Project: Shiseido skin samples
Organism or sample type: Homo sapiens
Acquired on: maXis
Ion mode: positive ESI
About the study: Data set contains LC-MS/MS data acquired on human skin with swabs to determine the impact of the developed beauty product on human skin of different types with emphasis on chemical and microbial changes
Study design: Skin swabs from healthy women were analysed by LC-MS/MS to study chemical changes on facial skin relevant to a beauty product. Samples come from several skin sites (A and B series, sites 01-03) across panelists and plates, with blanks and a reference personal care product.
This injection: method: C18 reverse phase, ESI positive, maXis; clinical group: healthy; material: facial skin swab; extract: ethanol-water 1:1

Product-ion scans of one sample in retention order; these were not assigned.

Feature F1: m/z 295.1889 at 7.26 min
<Mz>95.0849 117.0377 154.0558 155.0529 167.0627 176.0733 183.0828 207.0570 216.9685 219.0527 233.0765 237.0597 251.0800 263.0806 273.1788 281.0866 283.2654 295.1850</Mz>
<h>4 3 13 4 3 27 9 8 3 17 3 6 4 22 4 7 25 100</h>

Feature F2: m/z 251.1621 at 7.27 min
<Mz>96.0943 115.0048 132.0451 141.0460 150.8320 176.1524 193.0359 219.0484 232.1841 232.2119 232.9556 234.9501 237.0389 237.0672 237.3016</Mz>
<h>26 29 100 64 6 18 16 15 26 22 26 18 26 64 15</h>

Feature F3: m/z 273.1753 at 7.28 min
<Mz>100.9937 128.0456 132.0444 137.1369 154.0578 154.0859 177.0468 181.0356 187.0290 205.0347 207.0579 219.0529 236.9459 237.0678 241.0668 245.0708 251.1635 263.0825</Mz>
<h>3 4 7 3 100 6 4 4 3 3 6 18 4 6 5 3 4 29</h>

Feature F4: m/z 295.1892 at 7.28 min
<Mz>137.0127 154.0565 163.0328 167.0639 175.0291 176.0701 177.0712 181.0443 193.0391 207.0547 219.0532 237.0630 263.0808 276.9381 281.1006 282.0935 283.2638 284.2712</Mz>
<h>8 12 8 18 11 100 14 8 11 17 21 21 19 7 10 8 26 15</h>

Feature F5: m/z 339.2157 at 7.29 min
<Mz>99.9907 167.0668 189.0797 198.0815 211.0912 219.0559 220.0932 245.0702 263.0792 273.1676 283.2656 286.1912 290.8984 307.1007 317.1985 319.2035 337.2046 339.2116</Mz>
<h>6 13 6 9 13 12 18 11 12 6 10 7 7 9 9 8 13 100</h>

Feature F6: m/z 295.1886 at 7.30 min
<Mz>97.1015 143.0397 145.0496 154.0584 156.0541 157.0052 176.0704 177.0794 219.0506 226.2554 231.0568 235.0667 237.0617 263.0799 276.9213 283.2624 284.2746 295.1852</Mz>
<h>4 4 3 4 5 4 35 4 8 4 4 4 6 21 3 12 6 100</h>

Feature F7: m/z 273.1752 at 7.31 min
<Mz>115.1102 125.1348 154.0536 161.0678 175.0306 207.0510 219.0536 252.1571 263.0829 264.0663 264.1188 271.1945 271.2463 273.1714</Mz>
<h>12 11 27 21 11 11 16 11 20 8 8 10 3 100</h>

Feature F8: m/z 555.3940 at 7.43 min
<Mz>225.1096 270.1262 273.1692 286.8374 301.1294 309.2752 311.2909 311.8788 349.1267 350.1484 352.8579 353.0744 358.8429 383.3430 471.8069 486.2535 515.0576 553.3476</Mz>
<h>39 52 36 61 41 40 42 38 36 41 44 44 40 38 41 39 45 100</h>

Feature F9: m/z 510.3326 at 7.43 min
<Mz>133.0838 153.1803 259.1125 283.2627 301.0376 311.2951 312.2975 314.8297 363.1708 391.1355 409.1669 452.2699 463.2412 507.3185 507.4968 507.8232 508.3987 510.3275</Mz>
<h>5 5 5 5 5 26 4 7 4 6 5 4 4 14 7 20 4 100</h>

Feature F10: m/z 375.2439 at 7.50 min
<Mz>145.0528 167.0644 175.0273 189.0779 191.0730 208.9938 211.0919 219.0552 233.1037 242.1087 263.0837 307.1038 309.2750 310.2829 311.2924 312.2908 331.2154 375.2404</Mz>
<h>25 14 12 13 6 8 10 14 6 16 8 12 12 11 46 7 7 100</h>

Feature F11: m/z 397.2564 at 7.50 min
<Mz>81.0828 149.0229 161.0675 211.0912 233.1049 255.1187 263.0766 264.1228 277.0943 299.1901 307.1081 308.1133 309.2831 311.2938 352.3591 353.7285 395.1574 397.2524</Mz>
<h>4 3 5 13 9 18 9 14 7 3 4 4 6 19 9 4 6 100</h>

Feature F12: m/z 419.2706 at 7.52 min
<Mz>167.0728 207.0509 211.0895 219.0594 233.0722 233.1034 249.2580 255.1167 263.0916 277.0912 277.1310 278.1340 286.1342 289.0951 307.1017 307.1266 311.2921 419.2674</Mz>
<h>6 6 5 5 4 31 6 4 4 8 7 4 8 4 7 5 14 100</h>

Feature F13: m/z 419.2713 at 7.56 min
<Mz>154.0556 175.0375 189.0771 207.0518 211.0904 212.0891 233.0678 233.1049 273.1878 277.0965 277.1313 278.1335 286.1338 307.1089 311.2928 333.1252 395.1656 419.2683</Mz>
<h>2 2 5 2 4 3 2 3 2 2 6 3 2 4 11 3 3 100</h>

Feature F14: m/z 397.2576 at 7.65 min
<Mz>133.0887 146.0568 154.0681 167.0659 189.0764 207.0546 211.0903 255.1142 263.0752 264.1255 265.1312 300.1961 311.2916 312.2981 375.7371 395.1722 395.2740 397.2534</Mz>
<h>3 3 3 6 10 4 9 13 4 7 3 3 10 5 3 3 7 100</h>

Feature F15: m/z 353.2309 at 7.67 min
<Mz>95.0864 159.0329 167.0650 189.0452 189.0756 193.0408 207.0529 220.0961 245.0745 263.0861 282.1079 289.1012 307.1050 311.2936 312.2984 322.4024 351.1334 353.2269</Mz>
<h>4 4 16 6 9 5 4 15 5 5 4 5 8 23 9 4 16 100</h>

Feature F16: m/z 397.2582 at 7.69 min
<Mz>163.0346 189.0411 189.0775 198.0860 207.0569 211.0902 233.1020 240.1053 245.0707 255.1211 263.0821 264.1195 280.9325 307.1075 311.2961 313.3020 395.1626 397.2546</Mz>
<h>3 4 6 3 4 9 9 4 3 5 9 6 3 10 9 3 5 100</h>

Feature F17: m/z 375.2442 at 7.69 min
<Mz>189.0457 189.0790 198.0859 207.0559 211.0969 220.0642 233.1026 238.0698 242.1157 245.0682 263.0774 295.1022 300.1952 307.1057 311.2949 312.2970 351.1337 375.2393</Mz>
<h>2 5 2 6 6 2 9 2 5 3 6 2 7 6 24 8 3 100</h>

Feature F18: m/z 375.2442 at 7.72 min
<Mz>123.1179 167.0642 189.0785 211.0900 233.0664 233.1093 234.1033 242.1119 251.0801 263.0822 289.0847 307.1082 311.2925 330.8818 331.7166 351.1269 357.2242 375.2410</Mz>
<h>3 7 10 7 3 6 8 7 5 6 3 6 13 3 3 6 4 100</h>

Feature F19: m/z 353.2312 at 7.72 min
<Mz>95.0835 154.0567 167.0679 188.0304 189.0780 198.0830 219.0561 220.1008 221.1071 251.0803 261.0671 263.0789 301.1971 307.1031 309.9104 311.2948 312.2933 351.1333</Mz>
<h>16 16 31 13 49 25 30 67 14 14 16 40 15 31 14 100 46 31</h>

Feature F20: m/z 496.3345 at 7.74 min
<Mz>85.0989 89.0609 132.0739 133.0899 258.1754 284.1916 294.6931 339.2262 373.2139 377.2249 382.3441 382.7526 400.2758 477.8303 481.3522 490.7892 494.2772 494.3324</Mz>
<h>47 100 74 67 44 52 66 47 48 77 48 66 68 46 72 56 73 100</h>

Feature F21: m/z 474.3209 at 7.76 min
<Mz>83.0860 133.0840 179.1187 285.2440 309.2918 326.8665 331.2206 386.8777 391.1860 429.2755 443.3834 455.3619 459.3651 471.8153 472.3171 472.3927 472.7858 474.3170</Mz>
<h>6 6 9 7 6 7 5 6 6 5 6 7 6 5 9 6 9 100</h>

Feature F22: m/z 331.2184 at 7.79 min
<Mz>189.0441 189.0797 198.0837 219.0543 225.0610 251.0794 263.0854 263.1322 289.0906 296.9161 307.1057 308.9005 309.1932 311.2961 312.3468 313.2912 329.1884 331.2140</Mz>
<h>7 5 27 6 5 6 11 5 9 6 9 4 7 24 7 6 4 100</h>

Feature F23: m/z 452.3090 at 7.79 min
<Mz>201.0043 206.0428 283.1835 313.2922 351.1818 351.3059 399.8288 409.2843 449.8009 450.2902 452.3047</Mz>
<h>62 43 91 39 58 35 38 76 43 50 100</h>

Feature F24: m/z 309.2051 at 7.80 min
<Mz>125.1310 128.1095 154.0568 176.0693 184.0810 203.0014 207.0531 211.1661 219.0474 237.0585 237.0825 263.0861 263.7812 264.8803 281.0940 282.0879 293.2810 307.1069</Mz>
<h>12 7 51 100 11 7 6 7 12 10 9 37 3 3 9 11 8 24</h>

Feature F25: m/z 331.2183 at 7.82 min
<Mz>116.9842 129.0740 137.1331 166.0562 176.0697 189.0434 193.0369 198.0816 207.0536 225.0623 233.0706 237.0666 263.0828 264.0786 288.9594 296.2893 311.2979 331.2157</Mz>
<h>5 7 8 8 18 9 6 25 6 7 5 6 9 5 8 7 14 100</h>

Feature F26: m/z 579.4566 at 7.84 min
<Mz>133.0854 145.0837 205.0707 295.3190 311.2946 312.2984 313.2995 329.8853 352.8925 382.8263 403.2115 429.3529 430.3677 437.0107 465.3032 560.7740 564.6837 572.4043</Mz>
<h>3 3 3 3 100 25 5 2 2 2 2 4 2 2 2 2 2 2</h>

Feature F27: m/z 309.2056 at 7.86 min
<Mz>97.1000 149.0099 154.0630 163.9066 166.0493 175.0079 176.0692 219.0548 220.0515 233.0721 237.0593 257.0720 259.8977 263.0808 281.0823 301.0609 301.9103 307.1100</Mz>
<h>11 11 25 10 13 10 100 20 13 11 10 10 11 38 11 14 15 35</h>

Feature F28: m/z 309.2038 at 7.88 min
<Mz>122.1059 175.0307 176.0708 189.0454 202.0365 207.0562 218.8703 219.0544 230.8669 237.0594 260.8617 263.0863 276.8849 281.0932 290.8183 292.8400 307.1059 309.2014</Mz>
<h>8 7 64 11 6 8 7 8 8 8 8 16 6 7 8 7 10 100</h>

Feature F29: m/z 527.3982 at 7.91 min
<Mz>133.0891 137.1254 232.1243 261.1261 285.2388 311.2963 430.8232 491.8745 502.3947 508.4038 508.4485 523.2037 524.4520 524.8358 524.8674 525.2713 525.3746 527.3911</Mz>
<h>2 2 2 1 2 4 1 2 1 2 1 1 2 2 2 1 20 100</h>

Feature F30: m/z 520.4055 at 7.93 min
<Mz>123.1080 155.1270 167.1250 198.1461 200.1787 211.0620 231.2105 233.1913 272.1856 322.8729 334.2776 366.0985 507.4831 512.8777 517.2812 517.3475 518.3219 520.3998</Mz>
<h>4 4 4 5 5 4 4 4 21 5 5 4 5 4 4 4 5 100</h>
